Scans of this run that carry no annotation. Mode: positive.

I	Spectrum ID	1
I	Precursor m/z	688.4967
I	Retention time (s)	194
177.090   0.18,
184.073   0.04,
227.125   0.01,
329.241   0.01,
343.228   0.03,
435.248   0.02,
503.276   0.05,
603.350   0.03,
628.475   0.04,
630.480   0.06,
630.502   0.01,
647.460   0.09,
671.508   0.01,
688.501   1.00
$$$$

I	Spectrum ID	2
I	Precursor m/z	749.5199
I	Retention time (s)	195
391.212   0.06,
405.229   0.06,
437.261   0.05,
465.251   0.26,
615.462   0.17,
629.481   0.29,
689.500   1.00,
707.500   0.11,
741.539   0.04,
749.523   0.63
$$$$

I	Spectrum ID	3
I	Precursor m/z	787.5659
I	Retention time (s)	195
184.075   0.06,
309.211   0.20,
327.219   0.06,
383.247   0.07,
401.254   0.07,
443.268   1.00,
503.317   0.04,
635.495   0.08,
653.501   0.14,
667.532   0.04,
695.518   0.05,
727.473   0.04,
727.540   0.34,
787.562   0.99
$$$$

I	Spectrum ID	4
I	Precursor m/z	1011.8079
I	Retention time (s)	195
309.211   0.05,
667.518   1.00,
727.539   0.13,
1011.812   0.92
$$$$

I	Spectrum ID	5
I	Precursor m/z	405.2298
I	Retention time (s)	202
241.024   0.02,
259.033   0.03,
303.164   0.02,
323.224   0.26,
326.882   0.02,
341.237   0.08,
345.231   0.03,
347.219   0.02,
363.212   0.02,
364.211   0.02,
364.236   0.02,
364.256   0.02,
387.329   0.05,
405.229   1.00
$$$$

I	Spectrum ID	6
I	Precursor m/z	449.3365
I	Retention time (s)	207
59.062   1.00,
147.062   0.06,
389.185   0.05,
417.329   0.24
$$$$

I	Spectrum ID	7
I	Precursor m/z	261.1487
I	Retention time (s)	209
98.976   1.00,
99.983   0.18,
116.991   0.17,
140.000   0.40,
140.962   0.11,
140.986   0.31,
141.005   0.19,
158.999   0.12,
159.031   0.37,
159.999   0.16,
160.037   0.29,
177.048   0.09,
201.061   0.55
$$$$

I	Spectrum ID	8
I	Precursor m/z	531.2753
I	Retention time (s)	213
119.086   0.54,
133.065   0.13,
235.150   0.03,
243.103   0.05,
307.117   0.05,
397.201   0.07,
411.179   0.06,
531.275   1.00
$$$$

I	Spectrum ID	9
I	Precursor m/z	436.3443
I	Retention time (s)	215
57.071   0.03,
149.023   0.76,
167.033   0.12,
195.123   0.05,
223.150   0.03,
261.145   0.08,
279.158   0.07,
343.007   0.08,
376.874   0.03,
391.286   0.37,
419.234   0.03,
419.373   0.06,
436.342   1.00
$$$$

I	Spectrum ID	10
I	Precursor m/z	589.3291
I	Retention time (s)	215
59.061   0.15,
59.072   0.02,
235.147   0.01,
425.337   0.01,
441.198   0.01,
507.223   0.02,
557.423   0.02,
587.466   0.02,
589.326   1.00
$$$$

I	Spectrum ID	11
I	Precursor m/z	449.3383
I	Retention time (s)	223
59.062   0.57,
305.246   0.03,
389.332   0.06,
417.335   0.32,
431.384   0.06,
449.337   1.00
$$$$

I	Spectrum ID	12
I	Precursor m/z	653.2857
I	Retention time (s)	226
329.095   0.04,
385.157   0.02,
409.061   0.03,
485.101   0.01,
541.156   0.15,
597.219   0.29,
636.325   0.07,
653.281   1.00
$$$$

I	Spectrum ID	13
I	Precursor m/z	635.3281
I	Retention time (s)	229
163.110   0.03,
219.173   0.07,
223.053   0.02,
241.197   0.02,
271.204   0.02,
279.115   0.04,
335.176   0.02,
361.098   0.02,
417.162   0.02,
467.136   0.06,
523.200   0.17,
579.263   0.19,
594.140   0.02,
635.326   1.00
$$$$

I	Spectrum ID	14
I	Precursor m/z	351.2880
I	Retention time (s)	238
67.058   0.02,
71.088   0.02,
81.070   0.03,
95.085   0.02,
151.097   0.01,
161.128   0.02,
233.227   0.01,
319.256   0.03,
333.313   0.02,
351.287   1.00
$$$$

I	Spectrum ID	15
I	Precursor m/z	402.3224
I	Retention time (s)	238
103.038   0.01,
113.059   0.02,
128.958   0.03,
149.022   0.34,
179.104   0.02,
283.262   0.16,
335.291   0.05,
340.353   0.06,
385.293   0.30,
385.322   0.04,
402.322   1.00
$$$$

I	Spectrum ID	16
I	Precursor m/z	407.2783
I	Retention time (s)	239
59.063   0.01,
123.112   0.02,
137.135   0.01,
304.985   0.03,
363.287   0.16,
379.351   0.03,
389.339   0.03,
389.382   0.04,
407.277   1.00
$$$$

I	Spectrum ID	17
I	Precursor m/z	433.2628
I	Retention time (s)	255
95.084   0.44,
120.990   1.00,
176.146   0.60,
184.070   0.62
$$$$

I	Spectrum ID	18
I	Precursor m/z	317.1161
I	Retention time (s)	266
128.955   0.06,
154.929   0.07,
256.965   1.00,
261.062   0.05,
274.975   0.09,
317.118   0.76
$$$$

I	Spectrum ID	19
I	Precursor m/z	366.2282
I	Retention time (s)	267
88.076   0.47,
88.112   1.00,
366.226   0.13
$$$$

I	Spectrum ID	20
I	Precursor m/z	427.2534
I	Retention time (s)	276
164.983   0.14,
178.999   0.19,
180.979   0.07,
185.115   0.02,
194.995   0.08,
197.010   0.03,
247.061   0.09,
261.080   0.05,
263.058   0.06,
265.069   0.01,
279.090   0.02,
329.135   0.03,
410.417   0.01,
427.250   1.00
$$$$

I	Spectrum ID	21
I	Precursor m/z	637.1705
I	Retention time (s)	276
328.979   0.06,
479.078   0.11,
581.106   1.00,
581.240   0.14,
637.168   0.81
$$$$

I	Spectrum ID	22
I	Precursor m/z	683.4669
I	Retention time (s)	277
59.062   0.08,
184.071   0.07,
510.191   0.04,
511.191   0.04,
566.257   0.04,
567.253   0.10,
622.303   0.06,
623.314   0.41,
627.075   0.08,
643.291   0.22,
683.461   1.00
$$$$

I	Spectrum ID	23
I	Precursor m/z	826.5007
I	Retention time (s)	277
184.072   0.10,
185.074   0.02,
186.078   0.01,
390.161   0.02,
608.328   0.04,
808.575   0.33,
826.496   1.00
$$$$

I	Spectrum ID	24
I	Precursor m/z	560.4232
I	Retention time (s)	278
88.077   0.03,
88.113   0.31,
305.128   0.02,
361.194   0.06,
417.251   0.06,
417.265   0.01,
473.313   0.15,
525.890   0.04,
560.422   1.00
$$$$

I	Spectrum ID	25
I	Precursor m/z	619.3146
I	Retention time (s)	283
205.043   0.20,
239.047   0.21,
277.099   0.08,
279.120   0.15,
431.139   1.00,
559.936   0.22,
565.246   0.11,
601.477   0.67,
601.517   0.23
$$$$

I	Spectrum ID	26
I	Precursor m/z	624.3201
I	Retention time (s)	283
223.052   0.02,
224.056   0.02,
280.119   0.02,
336.182   0.02,
337.184   0.02,
435.159   0.02,
455.129   0.03,
456.132   0.04,
510.190   0.02,
511.193   0.06,
512.195   0.16,
567.252   0.04,
568.257   0.12,
624.320   1.00
$$$$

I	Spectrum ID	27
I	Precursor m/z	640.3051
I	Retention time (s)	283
336.181   0.04,
454.127   0.05,
455.129   0.06,
510.190   0.15,
511.192   0.29,
566.251   0.07,
567.255   0.26,
622.314   0.06,
623.317   1.00
$$$$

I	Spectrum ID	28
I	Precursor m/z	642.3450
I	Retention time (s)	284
510.190   0.05,
511.193   0.10,
512.196   0.11,
513.197   0.13,
568.259   0.06,
569.260   0.12,
623.322   0.05,
624.321   0.06,
625.322   1.00,
642.347   0.11
$$$$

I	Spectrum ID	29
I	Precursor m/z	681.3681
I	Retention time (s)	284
215.144   0.06,
223.053   0.11,
271.207   0.15,
279.116   0.16,
335.178   0.23,
397.061   0.05,
453.124   0.22,
509.186   0.54,
565.248   0.66,
621.310   1.00,
681.371   0.05
$$$$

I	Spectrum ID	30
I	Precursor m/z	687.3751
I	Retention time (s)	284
223.053   0.09,
271.208   0.06,
279.118   0.10,
335.178   0.05,
397.063   0.05,
453.124   0.20,
509.185   0.32,
565.250   0.10,
627.319   1.00,
645.328   0.48,
646.301   0.37,
687.377   0.06
$$$$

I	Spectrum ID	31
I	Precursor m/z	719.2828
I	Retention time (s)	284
184.073   0.06,
325.086   0.01,
348.991   0.01,
367.099   0.01,
385.113   0.01,
451.154   0.01,
465.349   0.01,
603.208   0.01,
627.311   0.01,
629.234   0.01,
659.261   0.04,
677.263   0.02,
701.602   0.01,
719.278   1.00
$$$$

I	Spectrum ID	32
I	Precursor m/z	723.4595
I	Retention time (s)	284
102.129   0.28,
103.132   0.05,
509.185   0.04,
510.189   0.07,
566.250   0.06,
621.310   0.21,
622.313   1.00,
683.230   0.09
$$$$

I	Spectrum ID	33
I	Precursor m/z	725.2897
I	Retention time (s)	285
624.320   0.07,
643.291   1.00,
684.234   0.30,
725.294   0.43
$$$$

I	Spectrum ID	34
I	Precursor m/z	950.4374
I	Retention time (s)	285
330.337   0.01,
509.189   0.01,
565.245   0.02,
621.313   0.12,
638.335   0.02,
640.280   0.01,
643.288   0.03,
644.297   0.01,
723.224   0.01,
774.846   0.01,
821.506   0.01,
945.394   0.02,
947.373   0.03,
950.435   1.00
$$$$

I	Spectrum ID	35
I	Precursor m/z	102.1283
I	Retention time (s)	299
58.068   0.06,
60.046   0.63,
60.083   0.35,
102.129   1.00
$$$$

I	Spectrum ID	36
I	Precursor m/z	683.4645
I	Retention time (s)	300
59.062   0.08,
510.189   0.03,
511.193   0.05,
566.250   0.02,
567.253   0.08,
622.312   0.07,
623.315   0.41,
624.433   0.02,
643.293   0.13,
683.461   1.00
$$$$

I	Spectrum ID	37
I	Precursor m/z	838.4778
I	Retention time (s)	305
184.073   0.04,
620.310   0.01,
820.587   0.13,
835.810   0.01,
838.479   1.00
$$$$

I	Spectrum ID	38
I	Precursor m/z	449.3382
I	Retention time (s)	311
59.062   1.00,
363.322   0.11,
389.376   0.08,
417.373   0.04
$$$$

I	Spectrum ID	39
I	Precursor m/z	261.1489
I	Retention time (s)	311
54.988   0.08,
57.072   0.05,
98.976   1.00,
99.979   0.49,
116.989   0.15,
140.000   0.55,
141.007   0.76,
158.011   0.11,
158.999   0.18,
159.036   0.13,
159.998   0.09,
243.208   0.17
$$$$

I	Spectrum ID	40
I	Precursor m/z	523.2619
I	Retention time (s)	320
107.049   0.07,
131.049   0.02,
131.085   0.08,
159.020   0.06,
159.080   0.52,
215.082   0.14,
253.122   0.04,
523.260   1.00
$$$$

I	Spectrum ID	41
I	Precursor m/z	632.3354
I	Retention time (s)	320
104.111   0.07,
163.111   1.00,
163.124   0.15,
179.105   0.20,
184.068   0.12,
285.151   0.15,
520.198   0.47,
525.232   0.15,
572.282   0.21,
576.268   0.34,
632.329   0.90
$$$$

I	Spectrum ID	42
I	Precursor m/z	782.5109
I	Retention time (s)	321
184.072   0.09,
219.174   0.06,
260.163   0.06,
303.168   0.02,
346.176   0.06,
541.477   0.03,
564.342   0.07,
599.508   0.01,
664.469   0.01,
665.473   0.06,
723.492   0.02,
724.543   0.16,
764.561   0.18,
782.508   1.00
$$$$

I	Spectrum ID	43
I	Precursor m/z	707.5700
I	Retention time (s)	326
184.071   0.01,
494.490   0.02,
500.477   0.01,
518.499   0.01,
524.499   0.16,
648.493   0.28,
707.565   1.00
$$$$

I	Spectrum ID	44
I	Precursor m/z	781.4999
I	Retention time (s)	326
184.072   0.04,
540.472   0.17,
664.464   0.36,
722.484   0.04,
723.539   0.83,
781.498   1.00
$$$$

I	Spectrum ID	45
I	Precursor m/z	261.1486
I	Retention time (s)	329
98.975   0.92,
99.980   0.60,
140.002   0.38,
140.043   0.19,
141.007   0.24,
159.032   1.00,
160.038   0.35
$$$$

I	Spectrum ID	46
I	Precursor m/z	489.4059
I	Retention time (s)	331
59.063   1.00,
59.072   0.39,
95.086   0.30,
317.105   0.90,
364.353   0.26,
429.094   0.40,
430.086   0.32,
431.347   0.43,
471.421   0.75
$$$$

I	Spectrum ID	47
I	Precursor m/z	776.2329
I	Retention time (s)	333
184.072   0.15,
281.050   0.15,
341.017   0.13,
355.070   0.41,
371.101   0.39,
429.088   0.18,
445.120   0.16,
503.106   0.10,
528.479   0.18,
593.455   0.22,
652.467   0.08,
717.448   0.22,
741.191   0.13,
776.232   1.00
$$$$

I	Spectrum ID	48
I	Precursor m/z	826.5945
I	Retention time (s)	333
184.072   0.28,
643.469   0.04,
767.463   0.05,
808.585   1.00,
826.595   0.76
$$$$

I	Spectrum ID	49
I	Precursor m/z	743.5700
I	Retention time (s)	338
184.074   0.03,
540.474   0.01,
560.500   0.15,
684.492   0.19,
743.564   1.00
$$$$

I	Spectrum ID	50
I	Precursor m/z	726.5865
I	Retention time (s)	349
542.491   0.10,
543.494   0.60,
666.484   0.10,
667.487   1.00
$$$$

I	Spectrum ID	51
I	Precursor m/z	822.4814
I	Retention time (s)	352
184.073   1.00,
184.091   0.19,
219.178   0.21,
386.170   0.14,
620.470   0.44,
639.503   0.09,
725.560   0.61,
762.515   0.39,
763.490   0.29,
792.531   0.39,
793.022   0.10,
804.584   0.40
$$$$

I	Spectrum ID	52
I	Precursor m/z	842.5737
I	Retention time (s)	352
59.065   0.06,
86.097   0.05,
184.074   0.06,
198.088   0.02,
518.327   0.02,
543.508   0.03,
666.472   0.03,
667.492   0.04,
725.556   0.14,
771.573   0.13,
784.557   0.04,
824.611   0.34,
842.583   1.00
$$$$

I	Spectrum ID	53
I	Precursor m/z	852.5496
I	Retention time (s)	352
184.073   0.09,
669.485   0.17,
793.475   0.15,
834.600   0.27,
852.552   1.00
$$$$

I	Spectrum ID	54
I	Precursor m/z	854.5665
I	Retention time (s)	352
184.073   0.25,
795.487   0.02,
836.617   0.40,
854.570   1.00
$$$$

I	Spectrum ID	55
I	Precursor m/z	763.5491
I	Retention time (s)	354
184.072   0.15,
444.218   0.05,
473.788   0.04,
542.490   0.12,
666.483   0.18,
667.484   0.05,
682.444   0.05,
704.004   0.07,
705.586   0.04,
725.556   0.44,
726.558   0.10,
733.540   0.24,
734.040   0.15,
763.549   1.00
$$$$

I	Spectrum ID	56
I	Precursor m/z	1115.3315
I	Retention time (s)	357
542.485   0.04,
666.479   0.15,
667.483   0.05,
725.552   1.00,
726.555   0.32,
727.559   0.07,
802.531   0.12,
803.530   0.05,
1085.321   0.09,
1115.328   0.90
$$$$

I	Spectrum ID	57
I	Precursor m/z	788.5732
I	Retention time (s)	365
86.097   0.03,
184.073   0.13,
198.088   0.01,
599.503   0.03,
603.533   0.04,
605.508   0.03,
717.588   0.02,
729.490   0.06,
788.564   1.00
$$$$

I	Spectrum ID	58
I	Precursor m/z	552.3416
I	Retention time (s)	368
100.110   0.06,
205.160   0.11,
219.175   0.24,
270.247   0.05,
334.178   0.14,
517.507   0.11,
534.502   0.07,
535.472   0.20,
552.342   1.00
$$$$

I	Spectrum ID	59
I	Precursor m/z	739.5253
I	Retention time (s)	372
556.506   0.60,
680.499   1.00
$$$$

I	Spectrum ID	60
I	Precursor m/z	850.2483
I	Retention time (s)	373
184.073   0.14,
266.999   0.05,
281.052   0.09,
341.020   0.09,
355.070   0.39,
371.101   0.32,
429.086   0.20,
445.119   0.20,
790.563   0.06,
791.506   0.05,
794.564   0.06,
815.213   0.18,
832.588   0.09,
850.249   1.00
$$$$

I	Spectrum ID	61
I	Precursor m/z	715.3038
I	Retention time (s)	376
125.003   0.04,
184.073   1.00,
185.076   0.09,
579.528   0.05,
591.478   0.06
$$$$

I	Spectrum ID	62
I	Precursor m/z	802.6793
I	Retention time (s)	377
71.075   0.01,
86.097   0.06,
184.073   0.08,
198.087   0.02,
219.172   0.01,
220.176   0.01,
579.534   0.01,
619.471   0.02,
731.606   0.03,
743.462   0.02,
772.559   0.01,
784.583   0.01,
802.680   1.00
$$$$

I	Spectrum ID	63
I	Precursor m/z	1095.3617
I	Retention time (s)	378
184.074   0.01,
534.533   0.01,
623.502   0.02,
645.486   0.12,
736.576   0.05,
737.069   0.11,
769.484   0.04,
828.553   0.02,
828.602   0.01,
879.539   0.02,
980.489   0.02,
1095.360   1.00
$$$$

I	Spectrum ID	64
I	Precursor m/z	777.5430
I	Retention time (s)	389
184.072   0.04,
478.326   0.08,
490.291   0.01,
502.327   0.15,
503.333   0.02,
575.501   0.05,
576.505   0.01,
640.264   0.01,
649.423   0.05,
649.926   0.03,
664.259   0.01,
718.486   0.03,
737.432   0.01,
777.539   1.00
$$$$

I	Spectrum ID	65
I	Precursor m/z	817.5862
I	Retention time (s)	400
86.096   0.04,
184.073   0.17,
185.076   0.02,
198.088   0.02,
746.622   0.03,
759.569   0.04,
788.059   0.01,
806.567   0.01,
814.952   0.01,
817.592   1.00
$$$$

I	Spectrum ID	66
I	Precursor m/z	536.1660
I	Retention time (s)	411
147.065   0.12,
221.083   0.09,
223.063   0.04,
281.050   0.92,
299.060   0.19,
326.966   0.14,
341.015   0.11,
415.037   0.30,
503.108   0.36,
519.138   0.25,
536.165   1.00
$$$$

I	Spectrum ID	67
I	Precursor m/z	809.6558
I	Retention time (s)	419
146.981   0.07,
184.073   1.00,
185.076   0.05,
604.537   0.11,
625.515   0.07,
626.519   0.44,
749.509   0.05,
750.512   0.59,
786.599   0.05,
806.986   0.04
$$$$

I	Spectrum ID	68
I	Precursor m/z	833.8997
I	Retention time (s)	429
146.982   0.05,
184.073   1.00,
628.537   0.06,
649.515   0.10,
650.521   0.72,
651.527   0.17,
773.511   0.07,
774.514   0.77,
775.519   0.22,
808.585   0.10,
809.590   0.05
$$$$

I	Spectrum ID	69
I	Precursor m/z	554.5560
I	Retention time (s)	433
264.268   0.23,
265.271   0.39,
266.275   0.20,
283.282   0.05,
518.520   0.10,
536.530   1.00
$$$$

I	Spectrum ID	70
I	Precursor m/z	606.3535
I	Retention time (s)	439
215.143   0.18,
216.146   0.14,
223.051   0.38,
224.055   0.20,
271.205   0.36,
272.209   0.46,
279.114   1.00,
280.118   0.87,
297.125   0.16,
298.128   0.13,
335.177   0.63,
336.181   0.84,
494.193   0.19,
550.257   0.34
$$$$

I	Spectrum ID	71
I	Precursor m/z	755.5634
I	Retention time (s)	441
146.981   0.02,
184.072   0.02,
361.277   0.01,
550.524   0.03,
572.513   0.02,
613.556   0.01,
614.556   0.15,
696.503   0.18,
709.507   0.01,
737.562   0.02,
742.541   0.01,
743.565   0.02,
755.575   1.00
$$$$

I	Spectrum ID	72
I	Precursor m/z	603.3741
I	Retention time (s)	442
81.072   0.39,
279.111   0.73,
525.892   1.00
$$$$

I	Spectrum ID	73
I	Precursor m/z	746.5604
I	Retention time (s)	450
184.073   1.00,
605.550   0.65
$$$$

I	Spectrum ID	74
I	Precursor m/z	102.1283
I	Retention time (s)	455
58.067   0.08,
60.047   0.62,
60.084   0.38,
74.099   0.05,
102.129   1.00
$$$$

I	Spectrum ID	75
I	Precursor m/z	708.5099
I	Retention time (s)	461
439.205   0.03,
495.267   0.16,
551.329   0.23,
607.391   0.34,
663.455   0.60,
667.237   0.07,
708.512   1.00
$$$$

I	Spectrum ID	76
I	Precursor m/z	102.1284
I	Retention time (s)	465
58.068   0.11,
60.047   0.59,
60.084   0.35,
74.099   0.05,
102.129   1.00
$$$$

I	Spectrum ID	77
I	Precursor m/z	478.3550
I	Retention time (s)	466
88.077   1.00,
88.113   0.90,
478.355   0.56
$$$$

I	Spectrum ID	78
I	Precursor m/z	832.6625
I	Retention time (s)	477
146.982   0.01,
184.072   0.02,
517.849   0.01,
612.609   0.02,
630.616   0.03,
649.514   0.14,
729.534   0.01,
760.624   0.01,
773.510   0.16,
774.641   0.01,
792.568   0.01,
803.121   0.02,
803.622   0.02,
832.661   1.00
$$$$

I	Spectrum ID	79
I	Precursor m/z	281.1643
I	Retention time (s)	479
121.028   0.07,
123.033   0.06,
149.022   0.59,
150.026   0.89,
151.028   1.00,
207.091   0.15,
281.163   0.13
$$$$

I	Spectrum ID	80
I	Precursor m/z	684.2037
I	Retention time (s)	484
147.066   0.01,
207.031   0.02,
221.083   0.05,
266.997   0.02,
281.051   0.03,
295.105   0.01,
341.018   0.16,
355.070   0.13,
359.027   0.03,
400.985   0.02,
429.088   0.29,
475.004   0.01,
666.646   0.02,
684.202   1.00
$$$$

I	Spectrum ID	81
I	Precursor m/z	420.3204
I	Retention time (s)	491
149.021   0.04,
162.947   0.17,
180.957   0.02,
184.074   0.05,
222.019   0.05,
264.271   0.10,
297.012   0.03,
313.007   0.06,
325.040   0.04,
343.050   0.04,
355.090   0.02,
411.313   0.26,
411.816   0.07,
420.318   1.00
$$$$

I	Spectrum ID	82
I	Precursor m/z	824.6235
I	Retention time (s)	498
640.599   0.09,
641.603   0.48,
764.593   0.10,
765.596   1.00
$$$$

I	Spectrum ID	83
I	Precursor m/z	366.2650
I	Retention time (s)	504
88.076   0.37,
88.113   1.00,
366.263   0.07
$$$$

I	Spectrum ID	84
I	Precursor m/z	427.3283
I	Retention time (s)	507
149.128   0.02,
162.946   0.13,
180.957   0.03,
184.072   0.02,
185.116   0.10,
203.126   0.03,
222.020   0.04,
264.267   0.09,
265.272   0.02,
295.209   0.02,
344.981   0.02,
418.321   0.25,
418.823   0.13,
427.327   1.00
$$$$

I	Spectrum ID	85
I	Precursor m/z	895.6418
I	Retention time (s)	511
654.614   0.07,
778.607   0.16,
810.603   0.04,
837.681   0.61,
895.640   1.00
$$$$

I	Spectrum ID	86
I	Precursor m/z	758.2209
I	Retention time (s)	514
147.065   0.02,
184.072   0.04,
207.032   0.01,
221.084   0.04,
281.051   0.18,
299.061   0.03,
326.967   0.01,
341.018   0.08,
355.070   0.06,
359.029   0.02,
415.037   0.06,
429.089   0.10,
503.108   0.14,
758.223   1.00
$$$$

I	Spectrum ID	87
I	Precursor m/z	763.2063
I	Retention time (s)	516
184.072   1.00,
185.076   0.16,
283.049   0.09,
284.050   0.04,
418.036   0.04,
506.097   0.06,
703.558   0.10
$$$$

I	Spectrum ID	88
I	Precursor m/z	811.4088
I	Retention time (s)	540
184.072   0.15,
185.075   0.02,
628.533   0.04,
709.378   0.38,
752.527   0.05,
811.403   1.00
$$$$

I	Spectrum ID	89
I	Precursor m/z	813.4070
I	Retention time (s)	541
184.072   0.35,
709.377   0.03,
711.379   0.33,
754.540   0.02,
755.359   0.01,
795.678   0.02,
813.403   1.00
$$$$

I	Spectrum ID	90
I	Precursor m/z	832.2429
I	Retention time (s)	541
221.084   0.05,
266.999   0.01,
281.051   0.07,
299.061   0.01,
341.017   0.03,
355.070   0.27,
415.035   0.03,
429.088   0.04,
503.107   0.05,
577.126   0.02,
649.518   0.01,
773.509   0.02,
815.214   0.01,
832.240   1.00
$$$$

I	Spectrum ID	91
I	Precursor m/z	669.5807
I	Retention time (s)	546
175.146   0.01,
283.224   0.08,
301.234   0.12,
311.296   0.01,
369.352   0.03,
609.554   0.01,
669.577   1.00
$$$$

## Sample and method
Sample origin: Ovis aries
Dose: medium
Treatment: gestational BPA
Material: plasma
Data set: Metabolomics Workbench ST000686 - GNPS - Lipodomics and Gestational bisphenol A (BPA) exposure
